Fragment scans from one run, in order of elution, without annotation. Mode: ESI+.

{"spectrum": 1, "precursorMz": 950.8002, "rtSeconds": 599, "mz": [925.7287,928.7382,645.4844,885.7527], "intensity": [100,46,1,1]}

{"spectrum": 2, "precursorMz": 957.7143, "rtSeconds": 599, "mz": [950.7357,875.7114,925.7303,957.7032,928.7415,951.7383,928.8303,899.7201,102.1284], "intensity": [100,38,31,18,12,3,2,1,1]}

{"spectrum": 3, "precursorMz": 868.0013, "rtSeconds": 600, "mz": [837.6969,832.7378,535.4719,573.4847,561.4885,587.5040,547.4710,559.4727,523.4713,537.4904,575.5026,601.5169,815.7223,533.4507,549.4893,595.4782,851.7207,88.1123], "intensity": [100,33,10,8,7,4,4,4,4,3,3,3,2,2,2,1,1,1]}

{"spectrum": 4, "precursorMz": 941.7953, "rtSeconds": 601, "mz": [937.7980,88.1130,920.7699,629.5530,575.5015,625.5225,603.5440,89.1164,623.5088,630.5510,89.0718,924.7615,639.5031,627.5307,599.5073,601.5212,647.5131,923.7910,903.7568,604.5333,577.5045], "intensity": [100,26,8,8,7,4,3,3,3,2,2,2,2,2,2,1,1,1,1,1,1]}

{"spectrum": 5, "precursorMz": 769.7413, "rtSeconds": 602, "mz": [496.4447,495.4409,552.5080,524.4758,523.4720,468.4129,551.5023,467.4097,580.5384,579.5323,767.2578,239.2378], "intensity": [100,56,52,49,23,22,18,13,13,4,2,2]}

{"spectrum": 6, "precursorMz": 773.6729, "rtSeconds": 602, "mz": [769.7141,773.6663,496.4454,495.4419,524.4757,552.5087,523.4702,468.4127,551.5059,580.5415,467.4112,579.5355,239.2360,517.4185], "intensity": [100,81,68,40,37,37,17,15,14,10,8,3,2,1]}

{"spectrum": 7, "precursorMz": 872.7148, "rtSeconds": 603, "mz": [855.7368,599.4962,577.5103,575.4992,576.5073,550.4919,551.4944,853.7275,598.4920,852.7174,574.4928,573.4839,549.4877,601.5106,579.5266,600.5061,572.4773,578.5241,597.4871,837.7260,603.5276,627.5272], "intensity": [100,65,64,64,56,53,50,48,47,38,34,29,23,22,16,16,16,16,14,13,11,9]}

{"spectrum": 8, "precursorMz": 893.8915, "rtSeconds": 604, "mz": [879.7437,878.7211,872.7614,878.8270,599.4989,879.6646,597.4876,88.1113,855.7442,575.5012,861.7418,576.5062,598.4958,549.4851,601.5162,577.5062,551.4984,578.5209,550.4917,623.5046], "intensity": [100,35,14,5,4,4,4,3,3,3,2,2,2,2,2,2,2,2,1,1]}

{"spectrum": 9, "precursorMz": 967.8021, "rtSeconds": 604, "mz": [908.7701,88.1129,879.7358,826.6995,589.5219,587.5004,575.4984,611.5083,891.7387,878.7295,561.4856,563.5056,621.4850,893.6909,577.5078,890.8222,893.8219,89.1153,891.7783,623.4984,893.7658,89.0721], "intensity": [100,20,12,11,8,7,6,4,4,4,4,3,3,3,3,2,2,2,2,2,2,2]}

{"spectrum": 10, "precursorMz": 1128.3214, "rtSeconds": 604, "mz": [1128.3159,429.0880,970.7908,355.0693,503.1074,1111.2942,299.0617,967.8481,908.7650,966.8392,625.5193,239.0944,281.0512,221.0835,295.1029,577.1231,967.7098,369.1195,359.0275,415.0362,649.5199,651.1397], "intensity": [100,13,12,11,5,4,3,3,2,2,2,2,2,2,2,2,2,1,1,1,1,1]}

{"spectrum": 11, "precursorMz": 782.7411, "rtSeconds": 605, "mz": [509.4569,537.4882,523.4731,495.4415,521.4575,565.5207,551.4979,481.4244,184.0730,239.2369,211.2060], "intensity": [100,77,63,24,22,20,11,6,5,2,2]}

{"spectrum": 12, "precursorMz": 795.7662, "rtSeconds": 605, "mz": [522.4609,496.4455,578.5234,782.7267,550.4927,521.4576,495.4422,523.4741,524.4775,509.4581,537.4912,549.4890,577.5210,552.5071,494.4283,551.5041,606.5554,782.5664,493.4267,565.5220,778.7031,793.1931], "intensity": [100,78,63,60,56,54,53,38,35,31,24,24,21,17,13,11,9,8,7,7,5,3]}

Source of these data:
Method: QTOF positive mode
Run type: pooled QC
Data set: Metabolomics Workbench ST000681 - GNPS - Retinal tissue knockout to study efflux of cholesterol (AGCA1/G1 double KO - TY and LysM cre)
